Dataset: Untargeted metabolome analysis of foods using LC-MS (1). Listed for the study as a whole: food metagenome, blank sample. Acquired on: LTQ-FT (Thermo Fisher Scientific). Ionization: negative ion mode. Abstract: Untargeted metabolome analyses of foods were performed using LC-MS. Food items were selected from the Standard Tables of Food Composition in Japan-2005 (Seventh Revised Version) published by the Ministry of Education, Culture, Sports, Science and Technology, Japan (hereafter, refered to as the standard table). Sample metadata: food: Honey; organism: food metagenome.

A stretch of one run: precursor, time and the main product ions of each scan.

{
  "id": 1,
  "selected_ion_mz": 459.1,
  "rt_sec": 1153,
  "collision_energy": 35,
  "peaks": [[153.0, 6], [179.1, 4], [243.0, 4], [249.2, 6], [279.2, 8], [281.2, 5], [296.4, 8], [308.4, 4], [340.7, 7], [341.3, 4], [343.4, 4], [353.3, 5], [369.3, 9], [383.3, 14], [398.1, 4], [410.9, 4], [413.1, 100], [415.3, 22]]
}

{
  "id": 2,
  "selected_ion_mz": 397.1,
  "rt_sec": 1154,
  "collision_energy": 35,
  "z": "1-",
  "peaks": [[200.9, 12], [218.1, 12], [219.1, 9], [221.0, 22], [235.0, 8], [237.1, 11], [281.1, 18], [309.2, 75], [323.1, 47], [324.2, 9], [325.2, 43], [336.9, 8], [339.1, 13], [353.1, 100], [355.4, 19], [370.9, 9], [378.4, 7], [381.1, 27]]
}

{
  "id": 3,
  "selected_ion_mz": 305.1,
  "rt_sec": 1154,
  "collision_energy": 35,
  "peaks": [[101.0, 28], [113.1, 46], [126.9, 26], [142.1, 51], [143.0, 71], [154.8, 45], [161.1, 50], [171.0, 27], [183.0, 26], [197.1, 68], [203.1, 38], [215.0, 83], [227.1, 39], [233.1, 58], [245.1, 81], [261.2, 49], [275.0, 67], [287.1, 100]]
}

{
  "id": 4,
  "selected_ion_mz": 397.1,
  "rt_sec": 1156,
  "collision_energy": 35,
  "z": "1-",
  "peaks": [[146.8, 4], [161.0, 2], [191.0, 4], [220.9, 3], [235.0, 3], [253.3, 2], [305.1, 3], [307.2, 3], [318.9, 3], [323.1, 100], [337.6, 4], [351.0, 54], [353.3, 5], [379.4, 4]]
}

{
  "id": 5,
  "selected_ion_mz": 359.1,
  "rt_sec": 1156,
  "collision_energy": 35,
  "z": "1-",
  "peaks": [[129.0, 12], [179.0, 100], [191.3, 15], [196.0, 27], [197.2, 17], [222.9, 13], [231.3, 13], [261.2, 13], [287.1, 13], [298.1, 14], [299.3, 15], [310.8, 12], [313.2, 62], [315.2, 23], [323.2, 80], [329.1, 17], [340.2, 14], [341.3, 33]]
}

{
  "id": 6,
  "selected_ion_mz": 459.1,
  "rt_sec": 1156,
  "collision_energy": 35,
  "peaks": [[161.2, 5], [179.2, 5], [257.2, 5], [263.1, 3], [279.1, 10], [339.3, 4], [340.8, 9], [355.3, 3], [365.1, 4], [369.1, 8], [375.0, 3], [383.3, 8], [387.4, 3], [399.1, 3], [413.1, 100], [415.3, 3], [440.3, 10], [441.5, 3]]
}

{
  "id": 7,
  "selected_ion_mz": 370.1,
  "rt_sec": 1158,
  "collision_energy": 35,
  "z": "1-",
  "peaks": [[323.1, 23], [324.1, 100]]
}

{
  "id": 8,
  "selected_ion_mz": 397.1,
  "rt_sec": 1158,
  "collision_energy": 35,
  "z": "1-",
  "peaks": [[143.0, 3], [161.2, 2], [198.0, 3], [221.1, 9], [235.2, 4], [293.0, 3], [295.4, 8], [307.3, 2], [323.2, 100], [335.3, 7], [351.1, 61], [379.4, 6], [383.4, 3]]
}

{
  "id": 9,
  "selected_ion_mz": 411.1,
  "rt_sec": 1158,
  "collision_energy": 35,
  "peaks": [[305.2, 4], [323.1, 7], [365.1, 100], [393.1, 2]]
}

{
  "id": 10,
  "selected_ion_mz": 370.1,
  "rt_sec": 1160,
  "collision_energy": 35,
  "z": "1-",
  "peaks": [[323.1, 26], [324.1, 100]]
}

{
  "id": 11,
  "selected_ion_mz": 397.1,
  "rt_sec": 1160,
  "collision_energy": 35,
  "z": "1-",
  "peaks": [[139.1, 2], [193.0, 2], [218.2, 3], [221.1, 2], [233.1, 4], [235.1, 4], [277.3, 2], [301.2, 4], [323.2, 100], [337.0, 3], [351.0, 31], [353.2, 3], [369.1, 4]]
}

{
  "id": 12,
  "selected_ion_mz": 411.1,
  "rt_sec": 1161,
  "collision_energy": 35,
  "peaks": [[305.2, 5], [323.0, 4], [365.2, 100], [393.1, 2]]
}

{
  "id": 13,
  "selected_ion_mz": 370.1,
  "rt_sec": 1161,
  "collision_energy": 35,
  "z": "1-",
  "peaks": [[323.2, 21], [324.1, 100]]
}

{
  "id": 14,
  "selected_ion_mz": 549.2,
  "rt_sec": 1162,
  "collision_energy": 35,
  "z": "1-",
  "peaks": [[503.4, 8], [504.3, 100], [532.3, 3]]
}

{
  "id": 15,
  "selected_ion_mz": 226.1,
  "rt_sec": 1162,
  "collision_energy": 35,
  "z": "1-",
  "peaks": [[152.0, 2], [167.9, 3], [179.1, 18], [180.1, 100], [182.3, 4]]
}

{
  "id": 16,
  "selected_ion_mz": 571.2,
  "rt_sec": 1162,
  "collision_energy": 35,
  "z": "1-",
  "peaks": [[525.2, 100]]
}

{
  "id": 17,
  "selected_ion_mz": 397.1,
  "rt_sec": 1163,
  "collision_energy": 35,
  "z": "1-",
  "peaks": [[175.1, 7], [219.2, 9], [267.2, 13], [275.0, 8], [279.1, 19], [283.1, 8], [293.3, 8], [300.3, 7], [307.3, 7], [309.3, 38], [323.1, 100], [324.5, 20], [325.3, 26], [335.3, 6], [339.1, 14], [352.3, 34], [353.0, 63], [355.2, 9]]
}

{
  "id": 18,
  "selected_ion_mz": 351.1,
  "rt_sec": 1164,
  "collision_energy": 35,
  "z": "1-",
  "peaks": [[142.9, 2], [178.9, 4], [305.1, 100], [323.2, 7]]
}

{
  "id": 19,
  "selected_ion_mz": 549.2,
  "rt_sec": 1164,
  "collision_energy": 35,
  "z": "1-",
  "peaks": [[460.2, 3], [503.6, 17], [504.4, 100]]
}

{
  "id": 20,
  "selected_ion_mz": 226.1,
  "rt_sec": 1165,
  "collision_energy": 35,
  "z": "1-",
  "peaks": [[135.9, 4], [154.0, 3], [178.9, 18], [180.0, 100], [182.2, 8]]
}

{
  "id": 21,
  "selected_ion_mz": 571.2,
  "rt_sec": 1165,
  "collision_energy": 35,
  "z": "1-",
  "peaks": [[525.2, 100]]
}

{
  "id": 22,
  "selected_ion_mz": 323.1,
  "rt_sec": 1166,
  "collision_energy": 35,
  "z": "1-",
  "peaks": [[101.0, 22], [112.9, 36], [119.0, 6], [125.1, 8], [131.0, 6], [143.0, 25], [161.0, 100], [179.0, 19], [203.0, 14], [215.0, 4], [221.1, 19], [233.1, 89], [245.1, 5], [263.1, 4], [275.1, 6], [277.1, 8], [293.2, 4], [305.1, 46]]
}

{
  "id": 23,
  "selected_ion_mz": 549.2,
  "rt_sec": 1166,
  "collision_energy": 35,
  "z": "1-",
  "peaks": [[370.1, 3], [503.3, 9], [504.2, 100], [505.2, 2]]
}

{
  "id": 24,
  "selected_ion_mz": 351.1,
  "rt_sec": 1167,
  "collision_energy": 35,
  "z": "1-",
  "peaks": [[143.0, 3], [179.0, 3], [305.0, 100], [323.1, 6]]
}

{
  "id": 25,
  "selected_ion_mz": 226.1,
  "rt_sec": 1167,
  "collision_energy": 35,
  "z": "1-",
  "peaks": [[138.0, 4], [162.0, 3], [166.0, 3], [179.0, 12], [180.1, 100], [181.9, 5], [198.1, 3], [208.1, 4]]
}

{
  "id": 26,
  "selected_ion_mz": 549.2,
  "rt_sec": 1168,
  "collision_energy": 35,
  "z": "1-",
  "peaks": [[503.3, 100]]
}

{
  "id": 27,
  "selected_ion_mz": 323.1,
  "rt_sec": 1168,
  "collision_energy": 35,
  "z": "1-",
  "peaks": [[100.9, 13], [112.9, 32], [118.9, 5], [124.9, 5], [131.0, 4], [143.0, 27], [161.0, 100], [167.1, 5], [179.0, 11], [196.9, 4], [203.0, 12], [221.1, 15], [233.0, 78], [244.9, 4], [275.1, 5], [277.0, 10], [293.1, 5], [305.2, 28]]
}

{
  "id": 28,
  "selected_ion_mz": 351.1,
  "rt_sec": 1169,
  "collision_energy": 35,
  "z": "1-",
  "peaks": [[179.1, 2], [305.1, 100], [323.1, 6]]
}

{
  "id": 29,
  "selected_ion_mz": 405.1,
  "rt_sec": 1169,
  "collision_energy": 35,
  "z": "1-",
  "peaks": [[178.8, 16], [181.0, 8], [195.3, 9], [225.0, 24], [230.9, 9], [243.0, 22], [259.0, 25], [269.1, 10], [289.1, 11], [310.9, 19], [315.2, 29], [339.4, 13], [345.2, 8], [359.1, 100], [361.2, 18], [369.2, 88], [374.6, 16], [377.2, 9]]
}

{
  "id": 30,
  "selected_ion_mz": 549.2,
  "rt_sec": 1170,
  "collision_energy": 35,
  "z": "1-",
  "peaks": [[503.2, 100]]
}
